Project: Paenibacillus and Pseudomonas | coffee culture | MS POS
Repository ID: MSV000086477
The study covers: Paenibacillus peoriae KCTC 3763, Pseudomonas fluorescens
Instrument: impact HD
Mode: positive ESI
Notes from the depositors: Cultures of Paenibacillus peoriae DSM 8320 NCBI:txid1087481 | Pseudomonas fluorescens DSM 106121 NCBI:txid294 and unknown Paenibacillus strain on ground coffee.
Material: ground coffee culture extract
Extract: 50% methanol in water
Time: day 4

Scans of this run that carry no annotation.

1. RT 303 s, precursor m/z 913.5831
# m/z | Intensity
182.0851 | 2.2
195.0593 | 1.9
253.1627 | 1.5
295.1816 | 2.1
320.1429 | 3.5
366.2638 | 4.3
433.2412 | 1.5
477.2970 | 1.4
479.3522 | 7.9
480.3542 | 3.3
496.3282 | 1.6
508.3573 | 1.5
518.3167 | 1.6
592.4453 | 2.8
800.4861 | 2.8
801.4902 | 2.0
911.5527 | 2.9
913.5826 | 100.0

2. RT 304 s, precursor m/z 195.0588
# m/z | Intensity
83.0110 | 5.7
110.0280 | 22.7
123.0020 | 13.3
138.0284 | 100.0
139.0314 | 5.8
195.0586 | 30.8

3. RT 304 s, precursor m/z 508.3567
# m/z | Intensity
134.9630 | 4.5
195.0589 | 42.2
196.0623 | 3.2
210.0836 | 3.0
211.0670 | 8.8
318.2246 | 12.4
319.2296 | 4.2
320.2401 | 38.5
321.2469 | 7.8
339.2775 | 5.3
340.1632 | 4.3
416.2234 | 2.8
447.2576 | 2.7
473.3666 | 3.6
505.3941 | 10.0
506.3328 | 6.0
506.3989 | 8.5
508.3552 | 100.0

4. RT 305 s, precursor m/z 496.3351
# m/z | Intensity
104.0628 | 16.6
124.9603 | 5.4
184.0431 | 100.0
185.0472 | 5.7
496.3354 | 12.6

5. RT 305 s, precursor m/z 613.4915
# m/z | Intensity
195.0588 | 17.8
318.2245 | 100.0
319.2279 | 22.4

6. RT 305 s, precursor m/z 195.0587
# m/z | Intensity
83.0110 | 5.6
110.0278 | 23.5
123.0022 | 12.4
138.0285 | 100.0
139.0309 | 5.9
195.0586 | 29.5

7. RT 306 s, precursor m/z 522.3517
# m/z | Intensity
86.0481 | 5.8
104.0626 | 23.9
124.9598 | 5.8
184.0429 | 100.0
185.0466 | 6.1
504.3402 | 4.5
522.3516 | 19.3

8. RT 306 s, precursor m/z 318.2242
# m/z | Intensity
150.0283 | 3.5
156.9519 | 4.6
184.0444 | 2.8
247.0614 | 2.5
316.2811 | 3.8
318.2244 | 100.0

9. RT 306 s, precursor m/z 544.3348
# m/z | Intensity
104.0626 | 24.5
146.9456 | 22.9
195.0568 | 5.5
318.2253 | 4.9
339.2766 | 17.1
441.2267 | 4.0
461.1960 | 10.0
485.2584 | 100.0
486.2639 | 24.0
487.2617 | 4.3
544.3387 | 12.0

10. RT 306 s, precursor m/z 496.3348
# m/z | Intensity
104.0616 | 22.1
124.9593 | 7.7
184.0432 | 100.0
185.0475 | 4.5
258.0874 | 4.2
313.2555 | 4.4
496.3367 | 14.6

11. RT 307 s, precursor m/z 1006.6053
# m/z | Intensity
104.0612 | 2.6
120.0374 | 1.9
320.1415 | 1.9
388.2096 | 2.1
406.2631 | 2.2
479.2943 | 1.4
518.3229 | 4.3
522.3528 | 3.0
544.3297 | 2.2
576.3764 | 1.4
670.4084 | 1.5
759.5015 | 1.8
893.5291 | 2.5
1002.5906 | 2.4
1003.6053 | 3.0
1004.5607 | 2.1
1004.6200 | 3.3
1006.6069 | 100.0

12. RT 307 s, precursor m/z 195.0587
# m/z | Intensity
83.0110 | 6.8
110.0281 | 22.7
123.0019 | 13.1
138.0284 | 100.0
139.0313 | 6.2
195.0587 | 29.9

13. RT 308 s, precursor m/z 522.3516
# m/z | Intensity
86.0485 | 4.9
104.0624 | 16.4
124.9597 | 5.3
184.0425 | 100.0
522.3528 | 14.0

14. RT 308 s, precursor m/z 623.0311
# m/z | Intensity
125.9514 | 5.5
289.9205 | 4.1
290.9096 | 4.4
318.2218 | 4.2
331.9394 | 11.5
393.9564 | 11.6
413.9690 | 10.6
415.9656 | 8.2
455.9807 | 16.0
461.1986 | 4.7
475.9864 | 17.5
477.9817 | 33.0
540.0016 | 84.2
541.0043 | 10.0
558.0160 | 28.5
623.0312 | 100.0

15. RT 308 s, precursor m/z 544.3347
# m/z | Intensity
86.0477 | 4.3
104.0629 | 33.5
146.9474 | 35.7
195.0594 | 15.3
266.1093 | 4.1
318.2217 | 9.3
339.2743 | 31.2
340.2814 | 7.7
461.1993 | 77.4
462.1994 | 22.2
485.2582 | 100.0
486.2600 | 21.0
487.2666 | 8.5
541.2919 | 4.3
541.3468 | 7.0
542.3416 | 5.8
544.3320 | 25.1

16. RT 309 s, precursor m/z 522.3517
# m/z | Intensity
86.0472 | 5.6
104.0629 | 18.3
124.9606 | 4.6
184.0431 | 100.0
210.0827 | 15.0
522.3540 | 18.1

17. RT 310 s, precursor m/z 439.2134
# m/z | Intensity
156.9558 | 3.4
160.0389 | 4.4
165.0584 | 3.9
176.9602 | 27.5
177.9659 | 3.1
195.0605 | 5.7
209.1348 | 3.5
320.2401 | 10.9
383.2005 | 3.3
436.3060 | 3.3
437.1902 | 8.8
439.2139 | 100.0

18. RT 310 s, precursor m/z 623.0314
# m/z | Intensity
195.0573 | 4.4
289.9220 | 5.3
320.2418 | 5.4
331.9406 | 6.6
353.9449 | 4.3
393.9586 | 14.1
413.9709 | 11.2
415.9614 | 9.2
455.9820 | 13.1
457.9800 | 4.9
461.1950 | 8.0
475.9858 | 12.5
477.9804 | 26.8
478.9784 | 4.6
540.0027 | 77.3
541.0027 | 9.4
558.0142 | 23.4
623.0314 | 100.0

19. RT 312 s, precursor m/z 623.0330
# m/z | Intensity
195.0581 | 6.3
289.9224 | 4.9
320.2383 | 6.6
331.9372 | 9.7
351.9461 | 7.3
393.9584 | 12.1
413.9662 | 6.9
415.9623 | 13.8
455.9771 | 13.3
457.9748 | 4.2
475.9858 | 17.6
477.9836 | 31.9
540.0010 | 77.2
541.0036 | 11.1
558.0120 | 30.2
623.0306 | 100.0

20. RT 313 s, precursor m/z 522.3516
# m/z | Intensity
86.0472 | 5.1
104.0626 | 24.6
124.9596 | 6.1
184.0428 | 100.0
185.0433 | 5.7
195.0569 | 4.7
339.2742 | 5.0
522.3515 | 18.8

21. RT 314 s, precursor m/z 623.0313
# m/z | Intensity
195.0574 | 5.9
289.9242 | 7.3
320.2392 | 6.4
331.9395 | 8.3
351.9447 | 7.4
353.9413 | 6.2
393.9596 | 17.7
413.9674 | 10.2
415.9626 | 14.3
455.9827 | 15.7
457.9821 | 4.8
475.9876 | 16.1
477.9828 | 35.2
478.9820 | 6.0
540.0015 | 80.6
541.0065 | 12.4
558.0129 | 24.3
623.0330 | 100.0

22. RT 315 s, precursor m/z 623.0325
# m/z | Intensity
195.0580 | 6.7
289.9207 | 5.0
290.9087 | 4.0
291.9223 | 3.8
320.2382 | 7.4
331.9392 | 6.3
351.9470 | 7.9
393.9585 | 14.1
413.9677 | 10.8
415.9619 | 9.9
455.9777 | 13.1
457.9744 | 4.0
475.9867 | 15.9
477.9835 | 27.6
540.0017 | 76.3
541.0073 | 10.6
558.0150 | 27.7
623.0325 | 100.0

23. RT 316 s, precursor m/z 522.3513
# m/z | Intensity
86.0467 | 4.1
104.0630 | 17.9
134.9640 | 9.6
184.0423 | 100.0
185.0466 | 8.8
195.0567 | 26.1
210.0832 | 5.4
301.1248 | 4.3
437.1953 | 12.5
438.2035 | 4.8
519.2578 | 14.0
520.2536 | 9.0
520.3342 | 4.0
522.3497 | 19.3

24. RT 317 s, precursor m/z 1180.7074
# m/z | Intensity
182.0833 | 2.1
186.9668 | 1.5
195.0563 | 1.7
295.1867 | 1.2
394.2607 | 1.7
395.2577 | 1.5
437.1904 | 1.3
477.2968 | 2.7
478.3126 | 2.0
499.3213 | 1.5
576.3811 | 2.4
577.3795 | 4.7
648.4142 | 3.4
758.4486 | 1.2
761.4943 | 1.7
874.5798 | 1.5
1177.7261 | 1.5
1180.7084 | 100.0

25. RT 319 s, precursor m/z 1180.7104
# m/z | Intensity
195.0588 | 3.2
254.1274 | 2.4
394.2621 | 2.6
477.3055 | 2.4
478.3025 | 2.3
576.3730 | 3.6
665.4625 | 2.4
874.5941 | 2.7
1176.6996 | 2.5
1180.7080 | 100.0

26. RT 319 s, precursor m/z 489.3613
# m/z | Intensity
195.0581 | 19.0
210.0829 | 100.0
211.0862 | 11.1
302.2271 | 5.3
489.3619 | 6.8

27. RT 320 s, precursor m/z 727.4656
# m/z | Intensity
134.9649 | 0.8
178.0872 | 0.9
195.0575 | 6.3
196.0607 | 1.0
463.2685 | 0.9
639.4080 | 0.7
648.2570 | 0.7
724.4951 | 0.8
725.2543 | 0.7
725.3203 | 0.7
725.4409 | 1.2
727.4648 | 100.0

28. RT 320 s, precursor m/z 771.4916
# m/z | Intensity
195.0576 | 2.6
258.0941 | 1.0
320.2382 | 0.8
415.2150 | 1.0
768.4857 | 1.0
769.4182 | 1.4
769.4671 | 1.8
771.4916 | 100.0

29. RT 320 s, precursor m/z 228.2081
# m/z | Intensity
64.9214 | 4.3
74.0077 | 6.5
88.0271 | 9.0
102.0465 | 19.9
116.0652 | 8.0
124.0449 | 7.3
130.0842 | 4.9
172.1377 | 3.5
186.0579 | 3.8
215.0668 | 4.6
228.2082 | 100.0

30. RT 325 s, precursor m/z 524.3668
# m/z | Intensity
104.0625 | 24.3
184.0427 | 100.0
185.0466 | 5.5
195.0591 | 5.5
258.0854 | 4.0
437.1927 | 4.3
506.3555 | 4.4
521.2625 | 8.4
524.3659 | 14.6
